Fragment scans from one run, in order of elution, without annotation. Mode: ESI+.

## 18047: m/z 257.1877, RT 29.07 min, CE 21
    56.994 -- 1090
    84.985 -- 1081
    94.876 -- 1083
    115.110 -- 1070
    164.969 -- 1153
    165.908 -- 1194
    191.961 -- 1210
    195.933 -- 1174
    211.895 -- 1160
    257.188 -- 10000

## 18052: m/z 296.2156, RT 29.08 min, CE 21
    81.014 -- 522
    90.977 -- 1478
    97.060 -- 563
    118.920 -- 523
    125.107 -- 2025
    147.916 -- 521
    161.160 -- 648
    192.771 -- 499
    207.186 -- 4016
    296.216 -- 10000

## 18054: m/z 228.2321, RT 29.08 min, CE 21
    67.217 -- 597
    70.283 -- 609
    87.471 -- 563
    132.714 -- 594
    185.715 -- 575
    189.288 -- 533
    210.654 -- 618
    228.232 -- 10000

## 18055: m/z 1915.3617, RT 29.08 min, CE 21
    231.226 -- 9907
    244.208 -- 9712
    343.948 -- 9424
    381.175 -- 10000
    419.830 -- 9868
    566.827 -- 9673
    918.269 -- 9443

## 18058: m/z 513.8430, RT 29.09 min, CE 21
    208.036 -- 9629
    244.889 -- 10000
    348.211 -- 9609
    367.094 -- 9004
    434.744 -- 9751

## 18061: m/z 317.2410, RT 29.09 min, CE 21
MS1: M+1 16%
    56.906 -- 3037
    96.857 -- 2998
    102.128 -- 10000
    102.972 -- 2910

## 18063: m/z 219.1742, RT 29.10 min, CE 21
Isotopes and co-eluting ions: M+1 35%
    53.982 -- 615
    96.121 -- 642
    219.175 -- 10000

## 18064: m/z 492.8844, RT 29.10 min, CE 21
    75.066 -- 663
    102.128 -- 10000
    158.964 -- 2062
    186.168 -- 884
    264.319 -- 771
    356.910 -- 845
    492.881 -- 1038

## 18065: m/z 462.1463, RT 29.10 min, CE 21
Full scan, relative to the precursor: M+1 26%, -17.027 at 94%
    112.886 -- 8115
    135.167 -- 8823
    141.105 -- 8203
    202.878 -- 8706
    280.130 -- 10000
    442.539 -- 9463

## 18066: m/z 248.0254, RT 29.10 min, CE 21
    60.047 -- 1267
    69.074 -- 1192
    72.009 -- 1296
    86.984 -- 1184
    144.173 -- 1171
    174.973 -- 2051
    178.995 -- 1399
    190.098 -- 1399
    203.085 -- 6743
    248.026 -- 10000

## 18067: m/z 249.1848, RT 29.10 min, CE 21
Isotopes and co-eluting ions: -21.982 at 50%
    55.350 -- 1759
    58.257 -- 1758
    65.836 -- 1772
    103.254 -- 1752
    116.576 -- 1952
    190.317 -- 1720
    244.399 -- 1689
    249.184 -- 10000

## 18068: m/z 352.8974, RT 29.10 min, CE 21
    50.739 -- 7939
    102.217 -- 9189
    107.199 -- 9175
    116.769 -- 8179
    134.069 -- 8848
    142.209 -- 7554
    146.096 -- 10000
    228.637 -- 8135
    295.088 -- 9849

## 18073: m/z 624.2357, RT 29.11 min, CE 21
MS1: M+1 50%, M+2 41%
    115.886 -- 2289
    140.891 -- 2106
    203.086 -- 10000
    221.085 -- 3682
    239.094 -- 4192
    295.104 -- 3367
    607.209 -- 2812
    624.237 -- 5381

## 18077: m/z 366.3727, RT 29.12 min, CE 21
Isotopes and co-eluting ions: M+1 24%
    54.620 -- 2213
    61.933 -- 2189
    80.131 -- 2776
    178.754 -- 2197
    220.420 -- 2410
    223.895 -- 2043
    366.374 -- 10000

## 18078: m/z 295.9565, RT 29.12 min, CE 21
    83.957 -- 1139
    90.977 -- 3117
    125.107 -- 5022
    198.196 -- 1278
    207.186 -- 10000
    221.118 -- 1420

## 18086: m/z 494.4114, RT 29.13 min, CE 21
    71.990 -- 8911
    153.980 -- 10000
    156.089 -- 8984
    167.087 -- 9565

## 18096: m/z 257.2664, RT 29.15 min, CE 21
    55.009 -- 930
    70.090 -- 616
    79.923 -- 672
    141.838 -- 887
    210.213 -- 669
    221.131 -- 714
    257.267 -- 10000

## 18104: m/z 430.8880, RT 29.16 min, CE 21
    73.987 -- 1224
    109.864 -- 1200
    158.964 -- 4819
    203.085 -- 10000
    430.887 -- 2595

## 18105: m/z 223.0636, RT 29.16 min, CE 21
    144.088 -- 1533
    149.023 -- 2224
    164.921 -- 1710
    223.063 -- 10000

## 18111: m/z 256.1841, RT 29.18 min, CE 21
    67.031 -- 157
    71.957 -- 196
    129.064 -- 167
    155.835 -- 158
    194.009 -- 1363
    203.085 -- 1197
    256.184 -- 10000

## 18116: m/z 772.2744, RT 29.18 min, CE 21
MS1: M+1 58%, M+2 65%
    87.115 -- 2720
    105.113 -- 2786
    114.130 -- 3315
    194.240 -- 3113
    195.948 -- 2937
    221.085 -- 3772
    236.781 -- 2632
    415.855 -- 3110
    510.966 -- 2688
    772.274 -- 10000

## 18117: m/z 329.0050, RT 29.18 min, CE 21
    93.730 -- 7437
    130.588 -- 10000
    138.239 -- 6870
    178.400 -- 7280
    185.711 -- 7319

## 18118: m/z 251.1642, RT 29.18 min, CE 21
    94.044 -- 1401
    138.994 -- 1203
    192.937 -- 1405
    203.085 -- 10000
    223.024 -- 1218
    223.075 -- 2607
    230.903 -- 1350
    239.208 -- 1389
    242.990 -- 1247
    251.164 -- 8535

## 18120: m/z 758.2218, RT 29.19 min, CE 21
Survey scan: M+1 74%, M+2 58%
    149.045 -- 820
    239.096 -- 781
    281.050 -- 1234
    299.061 -- 3650
    355.069 -- 1328
    359.028 -- 1492
    415.037 -- 1771
    429.090 -- 1459
    503.108 -- 1186
    758.221 -- 10000

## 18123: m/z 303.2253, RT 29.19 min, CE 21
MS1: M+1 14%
    55.938 -- 4055
    102.128 -- 10000
    138.827 -- 4177
    157.024 -- 3936
    238.745 -- 4292

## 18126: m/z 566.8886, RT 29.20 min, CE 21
    65.065 -- 8735
    107.923 -- 8726
    112.070 -- 8647
    144.117 -- 8877
    162.964 -- 7705
    339.155 -- 9355
    377.293 -- 8896
    440.706 -- 10000

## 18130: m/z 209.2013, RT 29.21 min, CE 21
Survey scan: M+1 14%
    49.969 -- 213
    94.861 -- 204
    140.846 -- 198
    149.023 -- 335
    154.853 -- 192
    209.201 -- 10000

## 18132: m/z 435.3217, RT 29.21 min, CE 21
    53.084 -- 9233
    79.880 -- 8480
    210.818 -- 8705
    323.756 -- 9810
    366.318 -- 8916
    379.706 -- 10000

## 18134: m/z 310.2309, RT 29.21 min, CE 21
    127.889 -- 1459
    207.186 -- 3049
    243.215 -- 1315
    310.232 -- 10000

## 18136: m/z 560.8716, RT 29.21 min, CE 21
    85.003 -- 1357
    96.922 -- 1299
    105.911 -- 1238
    145.987 -- 1222
    158.965 -- 1371
    203.086 -- 10000
    246.886 -- 1247
    399.132 -- 1242
    424.898 -- 1394
    560.873 -- 1423

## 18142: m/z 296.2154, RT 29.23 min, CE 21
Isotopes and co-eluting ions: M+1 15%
    72.030 -- 723
    90.977 -- 1899
    125.108 -- 1332
    203.085 -- 3882
    207.185 -- 4565
    219.013 -- 698
    238.209 -- 670
    296.215 -- 10000

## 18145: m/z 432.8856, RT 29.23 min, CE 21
    98.984 -- 3230
    142.976 -- 1931
    202.078 -- 10000
    345.043 -- 1431
    432.882 -- 2153

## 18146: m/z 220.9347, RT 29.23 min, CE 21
    74.066 -- 1532
    90.977 -- 5036
    111.150 -- 1634
    140.110 -- 1551
    152.904 -- 1546
    153.971 -- 1586
    178.842 -- 1817
    200.236 -- 1563
    202.078 -- 10000
    203.105 -- 1893

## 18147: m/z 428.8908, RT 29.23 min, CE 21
    78.910 -- 2574
    83.066 -- 2274
    98.984 -- 2706
    102.041 -- 2398
    173.876 -- 2434
    202.078 -- 10000
    251.065 -- 2505
    263.908 -- 2379
    320.019 -- 2334
    359.028 -- 6051

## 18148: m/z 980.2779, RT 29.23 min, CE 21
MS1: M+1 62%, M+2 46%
    202.078 -- 10000
    203.085 -- 2314
    213.852 -- 2437
    295.368 -- 1975
    427.227 -- 2031
    708.705 -- 2136
    862.549 -- 2155
    980.283 -- 5376

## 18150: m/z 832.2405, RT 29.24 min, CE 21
    149.045 -- 740
    202.077 -- 2440
    239.095 -- 1362
    281.051 -- 862
    299.062 -- 2057
    355.070 -- 5596
    415.038 -- 671
    429.090 -- 893
    443.522 -- 485
    832.240 -- 10000

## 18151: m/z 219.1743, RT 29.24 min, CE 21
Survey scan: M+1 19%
    70.981 -- 665
    160.068 -- 602
    202.077 -- 3069
    203.082 -- 741
    219.174 -- 10000

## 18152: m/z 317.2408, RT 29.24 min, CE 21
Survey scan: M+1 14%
    102.128 -- 4851
    104.054 -- 1757
    202.078 -- 10000
    203.083 -- 1521
    299.162 -- 1862

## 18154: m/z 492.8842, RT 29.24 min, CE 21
    63.963 -- 730
    70.927 -- 740
    97.865 -- 731
    102.128 -- 10000
    103.131 -- 742
    130.000 -- 741
    158.964 -- 1975
    202.078 -- 3096
    403.420 -- 717

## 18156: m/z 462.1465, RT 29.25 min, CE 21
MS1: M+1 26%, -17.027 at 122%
    51.937 -- 2173
    80.014 -- 2003
    126.051 -- 2020
    178.949 -- 1807
    202.078 -- 10000
    203.083 -- 2321
    226.095 -- 1976
    429.460 -- 1985

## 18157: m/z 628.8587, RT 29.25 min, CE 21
    81.878 -- 2764
    202.078 -- 10000
    203.086 -- 2751
    272.285 -- 3066
    327.379 -- 2981
    335.070 -- 3110
    542.385 -- 2996
    578.816 -- 3113

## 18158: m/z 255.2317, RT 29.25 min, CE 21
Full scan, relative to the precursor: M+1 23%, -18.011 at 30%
    55.948 -- 1987
    59.951 -- 2031
    96.910 -- 1951
    153.152 -- 2365
    194.009 -- 6934
    202.078 -- 10000
    203.085 -- 2277
    225.214 -- 1929
    255.232 -- 3638

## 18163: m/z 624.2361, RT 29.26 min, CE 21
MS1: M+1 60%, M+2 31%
    161.151 -- 1460
    202.078 -- 10000
    221.084 -- 3071
    316.227 -- 1749
    369.125 -- 2115
    624.235 -- 5688

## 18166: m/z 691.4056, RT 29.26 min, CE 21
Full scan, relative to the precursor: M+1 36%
    74.267 -- 1250
    82.442 -- 1532
    83.451 -- 1281
    119.209 -- 1238
    202.077 -- 10000
    216.590 -- 1489
    230.386 -- 1316
    259.936 -- 1350

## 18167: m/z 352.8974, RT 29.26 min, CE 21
    53.967 -- 2307
    54.915 -- 2098
    104.046 -- 2214
    112.992 -- 2478
    202.078 -- 10000
    203.085 -- 4753

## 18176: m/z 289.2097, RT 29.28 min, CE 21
    51.021 -- 760
    82.030 -- 875
    88.113 -- 891
    90.977 -- 3511
    131.079 -- 775
    156.858 -- 803
    158.964 -- 1903
    203.085 -- 10000
    220.934 -- 2272

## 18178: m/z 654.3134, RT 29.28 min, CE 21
    68.824 -- 8794
    140.191 -- 8413
    266.245 -- 10000
    321.910 -- 8774
    462.159 -- 9502

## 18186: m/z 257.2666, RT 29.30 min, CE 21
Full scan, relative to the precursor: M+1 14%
    51.972 -- 675
    61.953 -- 732
    87.009 -- 608
    114.854 -- 593
    114.934 -- 810
    257.267 -- 10000

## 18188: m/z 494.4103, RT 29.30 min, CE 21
    57.373 -- 8198
    59.759 -- 9971
    68.696 -- 8428
    81.281 -- 8433
    122.658 -- 9531
    123.277 -- 8828
    193.088 -- 8618
    266.190 -- 10000

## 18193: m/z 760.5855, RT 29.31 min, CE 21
    149.045 -- 3614
    281.051 -- 6034
    299.062 -- 10000
    300.061 -- 4322
    301.060 -- 5590
    355.070 -- 3568
    359.028 -- 3845
    417.037 -- 3496
    505.103 -- 4132
    760.581 -- 8037

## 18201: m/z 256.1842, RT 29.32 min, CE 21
    186.923 -- 144
    194.009 -- 1360
    203.085 -- 964
    256.184 -- 10000

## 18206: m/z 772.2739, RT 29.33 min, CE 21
    176.053 -- 4790
    342.686 -- 4368
    579.834 -- 4636
    581.730 -- 3967
    648.539 -- 4839
    772.275 -- 10000

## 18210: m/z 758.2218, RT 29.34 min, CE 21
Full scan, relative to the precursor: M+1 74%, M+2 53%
    149.045 -- 776
    225.043 -- 705
    281.051 -- 1223
    299.062 -- 2878
    355.069 -- 1328
    359.028 -- 1392
    415.036 -- 1427
    429.089 -- 1354
    503.107 -- 1177
    758.221 -- 10000

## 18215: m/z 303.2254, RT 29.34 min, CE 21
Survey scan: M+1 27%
    50.038 -- 3198
    67.968 -- 3494
    102.128 -- 10000
    174.058 -- 3083
    208.992 -- 3171

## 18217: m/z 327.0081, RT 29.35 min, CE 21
    59.889 -- 8710
    94.089 -- 8157
    105.982 -- 9770
    176.067 -- 8688
    178.024 -- 8147
    229.754 -- 7846
    309.704 -- 10000

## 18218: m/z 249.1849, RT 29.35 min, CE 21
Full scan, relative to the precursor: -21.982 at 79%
    57.001 -- 2654
    249.185 -- 10000

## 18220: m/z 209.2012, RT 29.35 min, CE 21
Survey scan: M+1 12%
    51.060 -- 196
    129.121 -- 192
    164.978 -- 188
    209.201 -- 10000

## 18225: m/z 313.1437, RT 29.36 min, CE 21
    50.075 -- 10000
    63.986 -- 8804
    133.952 -- 8594
    163.971 -- 8086
    304.272 -- 9097
    313.141 -- 9180

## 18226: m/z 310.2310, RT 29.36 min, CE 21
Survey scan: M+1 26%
    125.107 -- 2166
    154.905 -- 1829
    207.185 -- 3748
    294.802 -- 1677
    310.232 -- 10000

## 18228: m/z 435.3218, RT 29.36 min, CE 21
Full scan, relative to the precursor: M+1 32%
    62.970 -- 7046
    123.958 -- 10000
    132.955 -- 7642
    133.936 -- 7646
    255.166 -- 7339

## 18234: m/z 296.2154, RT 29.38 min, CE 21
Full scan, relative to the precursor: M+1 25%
    58.991 -- 685
    90.977 -- 1403
    125.107 -- 2542
    203.085 -- 4790
    207.186 -- 3926
    296.215 -- 10000

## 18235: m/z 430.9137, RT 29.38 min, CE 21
    70.075 -- 1704
    75.914 -- 1803
    76.103 -- 1937
    98.984 -- 2087
    158.964 -- 6021
    203.085 -- 10000
    267.744 -- 1597

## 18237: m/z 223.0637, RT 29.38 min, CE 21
    108.864 -- 2423
    132.088 -- 2426
    149.023 -- 4138
    177.803 -- 1808
    203.085 -- 10000
    223.064 -- 8823

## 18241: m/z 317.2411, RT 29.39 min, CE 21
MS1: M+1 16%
    102.128 -- 4714
    103.937 -- 1587
    165.914 -- 1692
    203.085 -- 10000
    209.249 -- 1412

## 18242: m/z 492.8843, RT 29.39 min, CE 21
    102.128 -- 10000
    103.131 -- 1052
    158.964 -- 937
    203.086 -- 4487
    482.301 -- 789
    492.882 -- 847

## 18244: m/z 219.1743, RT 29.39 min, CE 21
    64.094 -- 628
    161.061 -- 560
    181.012 -- 592
    203.085 -- 3369
    219.174 -- 10000

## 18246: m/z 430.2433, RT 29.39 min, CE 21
    95.941 -- 4988
    98.984 -- 9780
    113.981 -- 4895
    158.964 -- 9736
    163.171 -- 4719
    208.954 -- 6885
    302.094 -- 4797
    355.749 -- 5361
    360.028 -- 5679
    430.241 -- 10000

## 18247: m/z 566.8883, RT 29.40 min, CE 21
    63.064 -- 9438
    76.092 -- 8950
    83.974 -- 9062
    87.060 -- 8423
    93.009 -- 8115
    283.282 -- 9316
    350.112 -- 9766
    427.241 -- 10000
    427.411 -- 8125

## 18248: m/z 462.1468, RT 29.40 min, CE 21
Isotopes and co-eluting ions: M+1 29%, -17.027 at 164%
    122.992 -- 7031
    122.998 -- 5645
    144.093 -- 6450
    188.002 -- 6177
    202.090 -- 10000

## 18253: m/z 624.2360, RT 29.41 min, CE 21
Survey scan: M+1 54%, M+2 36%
    134.941 -- 3230
    181.980 -- 2910
    182.124 -- 3643
    206.837 -- 3984
    221.085 -- 3188
    239.095 -- 5034
    245.948 -- 3323
    295.105 -- 4419
    369.123 -- 5483
    624.236 -- 10000

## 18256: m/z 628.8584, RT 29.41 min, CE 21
    89.124 -- 4377
    146.922 -- 5063
    158.964 -- 10000
    207.145 -- 5020
    245.300 -- 4648
    356.909 -- 5566

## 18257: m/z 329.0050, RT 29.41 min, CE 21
    51.855 -- 9536
    52.824 -- 10000
    58.107 -- 8125
    63.257 -- 8530
    104.938 -- 8311
    139.680 -- 9702
    152.855 -- 8989

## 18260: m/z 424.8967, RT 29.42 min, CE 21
    66.002 -- 2063
    100.044 -- 1777
    158.964 -- 8208
    203.085 -- 10000
    226.183 -- 1864
    305.083 -- 2073
    424.896 -- 5381

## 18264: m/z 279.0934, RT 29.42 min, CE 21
    80.948 -- 1007
    98.877 -- 793
    141.933 -- 733
    149.023 -- 10000
    167.034 -- 2179
    251.070 -- 1294
    279.093 -- 6924

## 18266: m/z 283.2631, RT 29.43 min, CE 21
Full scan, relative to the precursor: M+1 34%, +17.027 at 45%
    59.907 -- 1780
    65.907 -- 1564
    142.125 -- 1655
    175.782 -- 2026
    180.075 -- 1726
    203.085 -- 10000
    264.156 -- 1564
    283.263 -- 5078

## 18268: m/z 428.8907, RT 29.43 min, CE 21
    61.017 -- 5126
    140.113 -- 4087
    175.122 -- 4359
    191.859 -- 4578
    341.017 -- 5964
    359.028 -- 10000

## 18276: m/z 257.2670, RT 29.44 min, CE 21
    55.008 -- 814
    118.025 -- 867
    202.078 -- 5381
    203.085 -- 1142
    257.267 -- 10000

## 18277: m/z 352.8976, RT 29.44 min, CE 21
    52.929 -- 1163
    56.967 -- 1354
    57.990 -- 1261
    202.078 -- 10000
    203.085 -- 2250
    342.110 -- 1299

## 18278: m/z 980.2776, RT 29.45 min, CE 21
    202.077 -- 10000
    353.315 -- 1403
    463.445 -- 1660
    480.386 -- 1818
    516.273 -- 1627
    525.245 -- 1630

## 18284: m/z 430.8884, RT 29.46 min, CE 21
    60.020 -- 1378
    98.984 -- 2390
    115.931 -- 1439
    117.117 -- 1696
    158.964 -- 4988
    202.078 -- 10000
    203.083 -- 1538
    281.133 -- 1492
    319.321 -- 1306
    425.775 -- 1324

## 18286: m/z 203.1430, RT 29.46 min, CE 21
    161.096 -- 1860
    203.143 -- 10000

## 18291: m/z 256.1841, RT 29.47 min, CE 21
    60.913 -- 159
    194.009 -- 1476
    202.078 -- 1133
    256.184 -- 10000

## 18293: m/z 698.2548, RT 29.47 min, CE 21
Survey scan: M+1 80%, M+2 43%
    202.078 -- 10000
    221.084 -- 3044
    239.095 -- 2615
    281.051 -- 1510
    295.103 -- 2271
    299.063 -- 1659
    369.122 -- 3523
    698.253 -- 8071

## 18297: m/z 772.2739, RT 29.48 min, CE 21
    149.027 -- 1123
    202.078 -- 10000
    203.083 -- 1667
    274.799 -- 1235
    772.274 -- 3953

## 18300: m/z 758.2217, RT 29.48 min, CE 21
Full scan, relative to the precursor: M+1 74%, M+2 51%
    203.085 -- 2465
    239.095 -- 888
    281.050 -- 1263
    299.062 -- 4106
    355.070 -- 1582
    359.028 -- 1979
    415.037 -- 1470
    429.089 -- 1329
    503.109 -- 1256
    758.222 -- 10000

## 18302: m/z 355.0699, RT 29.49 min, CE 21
    73.047 -- 929
    86.054 -- 767
    98.089 -- 797
    160.158 -- 728
    166.959 -- 720
    203.086 -- 7695
    285.009 -- 1260
    302.864 -- 891
    355.070 -- 10000

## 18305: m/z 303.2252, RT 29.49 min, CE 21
    82.088 -- 4077
    102.128 -- 10000
    140.029 -- 4275
    150.811 -- 4407
    163.941 -- 4529

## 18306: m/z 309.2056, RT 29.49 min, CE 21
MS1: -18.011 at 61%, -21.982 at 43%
    63.785 -- 4194
    99.091 -- 4583
    115.039 -- 4343
    135.673 -- 3525
    153.569 -- 3792
    251.709 -- 3787
    309.206 -- 10000

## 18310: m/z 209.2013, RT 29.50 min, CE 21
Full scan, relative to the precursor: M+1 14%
    59.080 -- 251
    130.151 -- 228
    153.924 -- 226
    158.920 -- 203
    209.201 -- 10000

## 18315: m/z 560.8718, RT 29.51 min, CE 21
    68.082 -- 5630
    108.080 -- 4717
    158.964 -- 10000
    252.272 -- 5620
    424.083 -- 5728
    560.874 -- 6455

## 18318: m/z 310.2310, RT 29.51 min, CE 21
    53.016 -- 1088
    153.838 -- 1150
    193.138 -- 1401
    203.085 -- 10000
    207.185 -- 2395
    238.184 -- 1301
    308.146 -- 1256
    310.230 -- 8765

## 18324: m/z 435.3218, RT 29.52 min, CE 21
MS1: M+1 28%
    60.026 -- 9492
    62.030 -- 10000
    133.888 -- 9272
    180.001 -- 9009
    298.118 -- 7866

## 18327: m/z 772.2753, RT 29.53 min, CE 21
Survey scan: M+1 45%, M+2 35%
    188.179 -- 2527
    203.085 -- 10000
    424.321 -- 2156
    496.916 -- 2014
    544.511 -- 2236
    602.458 -- 2166
    602.833 -- 2004

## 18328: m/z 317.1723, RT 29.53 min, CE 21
    72.988 -- 3074
    102.128 -- 10000
    299.162 -- 4358
    317.173 -- 6470

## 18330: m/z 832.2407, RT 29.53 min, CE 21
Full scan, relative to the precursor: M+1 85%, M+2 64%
    203.085 -- 2766
    221.085 -- 1068
    239.094 -- 868
    281.051 -- 890
    299.062 -- 2505
    355.071 -- 5137
    359.028 -- 888
    415.036 -- 718
    429.089 -- 975
    832.240 -- 10000

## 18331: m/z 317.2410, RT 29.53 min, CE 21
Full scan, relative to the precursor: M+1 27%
    102.128 -- 8359
    120.920 -- 1539
    203.086 -- 10000
    282.055 -- 1685
    291.362 -- 1493

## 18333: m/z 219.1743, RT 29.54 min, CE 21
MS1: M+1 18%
    56.904 -- 686
    133.082 -- 621
    155.121 -- 589
    219.174 -- 10000

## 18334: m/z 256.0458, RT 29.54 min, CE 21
    159.149 -- 898
    168.929 -- 728
    194.010 -- 6066
    203.085 -- 4129
    208.101 -- 816
    242.953 -- 750
    254.119 -- 661
    254.162 -- 773
    256.046 -- 10000

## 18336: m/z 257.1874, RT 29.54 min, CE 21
    70.981 -- 942
    118.923 -- 1091
    203.085 -- 5685
    231.859 -- 948
    257.188 -- 10000

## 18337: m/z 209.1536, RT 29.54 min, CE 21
    149.023 -- 1821
    209.154 -- 10000

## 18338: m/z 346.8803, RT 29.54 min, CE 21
    80.948 -- 3542
    203.086 -- 10000
    277.118 -- 1570
    279.883 -- 1543
    328.665 -- 1556

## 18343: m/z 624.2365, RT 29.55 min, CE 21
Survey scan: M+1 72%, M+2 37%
    77.062 -- 4973
    88.998 -- 5029
    221.085 -- 7285
    225.043 -- 4856
    295.104 -- 5708
    320.870 -- 5376
    369.122 -- 7017
    445.047 -- 4956
    616.920 -- 4441
    624.236 -- 10000

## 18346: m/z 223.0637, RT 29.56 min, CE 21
    76.899 -- 1472
    77.105 -- 1473
    149.023 -- 2603
    206.754 -- 1470
    223.063 -- 10000

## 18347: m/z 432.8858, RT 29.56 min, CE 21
    59.059 -- 4463
    62.008 -- 3630
    98.984 -- 10000
    111.081 -- 3608
    210.950 -- 4626
    281.339 -- 4426
    432.887 -- 7607

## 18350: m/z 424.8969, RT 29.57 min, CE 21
    50.078 -- 3074
    93.122 -- 2915
    158.871 -- 2949
    158.964 -- 10000
    203.070 -- 3049
    271.919 -- 2812
    323.667 -- 3975
    340.690 -- 2502
    352.224 -- 2805
    424.897 -- 7734

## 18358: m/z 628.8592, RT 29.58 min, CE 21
    158.964 -- 10000
    172.945 -- 5166
    202.090 -- 9365
    241.160 -- 6841
    267.953 -- 5420
    443.171 -- 5835

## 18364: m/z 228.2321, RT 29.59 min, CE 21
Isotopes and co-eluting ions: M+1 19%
    87.191 -- 637
    228.232 -- 10000

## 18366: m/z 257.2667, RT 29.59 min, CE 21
    139.045 -- 693
    143.116 -- 654
    146.042 -- 591
    216.075 -- 676
    231.233 -- 725
    235.938 -- 667
    257.267 -- 10000

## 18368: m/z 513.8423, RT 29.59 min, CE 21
    54.915 -- 9160
    110.102 -- 9683
    140.118 -- 9673
    170.977 -- 10000
    177.818 -- 9575
    199.923 -- 9028
    201.070 -- 9150
    220.995 -- 8931

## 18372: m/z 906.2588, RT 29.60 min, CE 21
    153.901 -- 1830
    203.086 -- 10000
    226.844 -- 1587
    231.196 -- 1531
    356.071 -- 3162
    449.104 -- 1511
    527.232 -- 1785

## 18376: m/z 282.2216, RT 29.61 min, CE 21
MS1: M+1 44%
    60.982 -- 1295
    67.974 -- 1344
    80.079 -- 1448
    90.977 -- 3435
    97.076 -- 1392
    158.990 -- 1439
    168.162 -- 1672
    220.161 -- 1406
    232.743 -- 1543
    282.222 -- 10000

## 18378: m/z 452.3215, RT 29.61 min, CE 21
    131.881 -- 1899
    195.243 -- 1448
    203.085 -- 10000
    224.835 -- 1943
    259.761 -- 1816
    452.324 -- 2089

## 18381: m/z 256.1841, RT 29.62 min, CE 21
    107.039 -- 151
    119.035 -- 145
    131.090 -- 154
    139.141 -- 159
    182.100 -- 134
    194.009 -- 1332
    219.840 -- 177
    256.184 -- 10000

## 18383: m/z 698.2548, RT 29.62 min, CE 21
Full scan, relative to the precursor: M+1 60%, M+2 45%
    94.064 -- 1896
    149.044 -- 2043
    221.085 -- 3872
    225.044 -- 2100
    239.095 -- 4233
    295.104 -- 3206
    327.680 -- 1819
    369.122 -- 4355
    527.930 -- 1819
    698.254 -- 10000

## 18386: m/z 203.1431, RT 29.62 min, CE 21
    51.897 -- 1419
    88.984 -- 1601
    106.047 -- 1788
    153.845 -- 1654
    161.096 -- 2982
    203.143 -- 10000

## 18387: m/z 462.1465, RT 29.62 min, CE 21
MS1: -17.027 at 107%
    63.030 -- 9390
    67.051 -- 10000
    138.877 -- 9434
    141.009 -- 8770
    344.026 -- 9023
    384.916 -- 9985

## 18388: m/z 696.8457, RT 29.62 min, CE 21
    101.860 -- 1393
    125.905 -- 1324
    182.067 -- 1270
    203.086 -- 10000
    355.930 -- 1367
    361.134 -- 1418
    379.460 -- 1355
    424.890 -- 1611
    545.778 -- 1407
    613.601 -- 1425

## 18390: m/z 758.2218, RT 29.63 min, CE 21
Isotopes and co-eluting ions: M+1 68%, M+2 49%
    203.085 -- 1884
    221.084 -- 776
    281.051 -- 942
    299.062 -- 3916
    355.070 -- 1176
    359.029 -- 1449
    415.037 -- 1312
    429.088 -- 1278
    503.109 -- 1322
    758.221 -- 10000

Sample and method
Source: Homo sapiens; human cytomegalovirus
MS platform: Thermo Orbitrap Exploris 240
Study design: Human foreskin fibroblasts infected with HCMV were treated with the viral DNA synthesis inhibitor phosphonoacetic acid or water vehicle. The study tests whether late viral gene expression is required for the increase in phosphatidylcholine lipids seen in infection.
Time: 72 hours post infection
Method: positive mode, reversed phase C18
Strain: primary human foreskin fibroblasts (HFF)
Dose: 100 ug/mL
Treatment: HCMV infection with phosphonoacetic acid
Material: cultured primary fibroblast cells
Title: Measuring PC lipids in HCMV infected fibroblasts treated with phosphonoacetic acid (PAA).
